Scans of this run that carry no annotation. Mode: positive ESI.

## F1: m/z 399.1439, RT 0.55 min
59.060	39
299.155	20
338.960	20
399.144	100

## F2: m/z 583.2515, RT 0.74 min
215.123	3
283.115	3
299.133	14
299.143	18
458.948	3
583.254	100

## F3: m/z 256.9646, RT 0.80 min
173.128	10
196.920	10
256.963	65
256.967	100

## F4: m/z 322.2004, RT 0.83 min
58.066	17
58.071	33
246.184	17
262.984	11
322.196	100
322.201	67

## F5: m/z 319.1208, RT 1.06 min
230.064	10
230.072	15
319.120	100

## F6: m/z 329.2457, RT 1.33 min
98.983	25
98.985	30
174.988	30
176.990	25
250.990	15
250.996	30
251.001	25
252.990	20
252.999	45
253.008	20
329.244	70
329.250	100

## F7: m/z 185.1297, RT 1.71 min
58.065	16
84.082	33
126.090	33
170.092	33
185.128	100

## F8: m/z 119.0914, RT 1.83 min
59.079	14
60.048	28
62.938	14
72.885	14
77.037	14
77.043	14
79.065	14
86.104	14
87.099	14
88.020	14
90.044	14
91.052	58
91.055	100
91.059	44
92.123	14
102.093	14
119.090	100

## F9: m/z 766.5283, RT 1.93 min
214.195	4
367.212	4
580.867	4
591.481	4
616.200	4
619.804	4
640.856	4
642.903	4
643.280	4
654.577	4
660.712	4
660.890	4
660.930	4
661.932	4
662.820	4
749.506	4
766.520	100
766.532	78

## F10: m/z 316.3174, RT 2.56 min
57.074	5
256.959	9
256.965	14
267.256	9
299.277	24
299.289	52
299.294	52
316.322	100

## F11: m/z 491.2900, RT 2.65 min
59.063	4
379.170	12
435.217	12
435.226	25
435.232	21
435.241	17
447.219	8
491.289	100

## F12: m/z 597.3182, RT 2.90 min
104.106	20
496.313	20
496.328	50
496.335	100
496.344	60
496.350	70
535.280	20
597.314	50

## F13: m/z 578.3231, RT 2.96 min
102.091	7
518.310	14
520.351	14
578.319	100
578.326	86

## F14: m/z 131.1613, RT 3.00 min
56.967	5
58.077	5
60.057	5
72.047	5
73.074	5
74.097	5
74.104	5
75.102	5
85.034	5
88.115	5
89.035	5
89.071	5
89.090	5
89.112	9
89.120	5
131.159	43
131.164	100

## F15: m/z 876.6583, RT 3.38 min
261.981	3
482.354	5
797.168	3
802.555	3
817.340	3
832.431	3
845.498	3
846.982	3
876.646	53
876.658	100

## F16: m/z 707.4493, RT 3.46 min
168.130	5
284.226	5
395.224	5
425.151	5
429.278	5
508.336	5
508.374	11
587.221	5
603.167	5
603.243	5
603.358	5
620.349	5
622.329	5
647.447	5
707.444	72
707.452	100
707.459	61

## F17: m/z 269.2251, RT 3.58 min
93.069	10
95.087	10
175.145	10
186.992	16
187.145	10
213.160	16
227.190	10
251.133	5
251.173	5
251.200	5
252.070	5
252.092	5
254.214	5
269.228	100

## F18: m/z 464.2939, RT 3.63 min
431.083	46
431.098	46
446.311	27
447.109	100
447.124	100
464.291	55
464.300	82

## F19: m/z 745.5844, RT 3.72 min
309.188	4
491.950	4
683.410	4
683.731	4
683.887	4
684.836	4
684.944	4
685.861	4
692.136	4
693.694	4
728.578	8
745.582	61
745.593	100

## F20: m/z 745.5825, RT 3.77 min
475.056	4
492.053	4
653.476	4
679.659	4
682.258	4
683.809	4
683.868	4
684.108	4
685.295	4
700.555	4
745.582	100
745.589	91

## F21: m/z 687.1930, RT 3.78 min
581.951	19
643.158	19
670.379	19
687.193	100

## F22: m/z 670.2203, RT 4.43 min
59.065	20
59.071	5
221.174	5
275.212	5
670.218	100
670.229	65

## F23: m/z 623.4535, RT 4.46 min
59.059	4
614.946	9
614.956	14
623.447	100
623.457	68

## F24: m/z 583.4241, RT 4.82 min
59.060	5
365.252	5
437.720	5
463.481	5
464.829	5
482.215	5
486.468	5
495.856	5
498.824	5
521.367	5
521.761	5
583.420	100
583.427	69

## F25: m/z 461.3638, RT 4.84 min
318.189	10
444.351	10
445.108	10
452.841	20
452.847	15
452.856	50
461.359	100
461.368	45

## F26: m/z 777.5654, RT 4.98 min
440.311	5
717.378	5
772.608	9
777.556	38
777.568	100

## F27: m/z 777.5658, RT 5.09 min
385.133	4
499.810	4
653.758	4
657.814	4
683.547	4
711.540	4
715.412	4
715.458	4
715.813	4
715.991	4
716.883	4
717.049	4
725.675	4
728.597	7
777.565	100
777.577	54

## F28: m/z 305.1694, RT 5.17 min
59.064	12
113.060	24
200.961	12
222.962	24
288.223	38
305.167	100

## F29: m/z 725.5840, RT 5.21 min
59.065	4
725.579	100
725.590	60

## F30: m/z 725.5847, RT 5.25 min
117.095	6
413.268	13
681.830	13
725.583	94
725.590	100

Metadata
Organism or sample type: Homo sapiens
Preparation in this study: Plasma lipid extraction; UPLC (ACQUITY H-Class) coupled to TripleTOF 5600 mass spectrometer.
Material: plasma
Clinical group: cervical intraepithelial neoplasia grade 2/3
Title: Comparable plasma lipid changes in patients with high-grade cervical intraepithelial neoplasia and patients with cervical cancer
Tags: Cervical cancer, Lipid metabolism
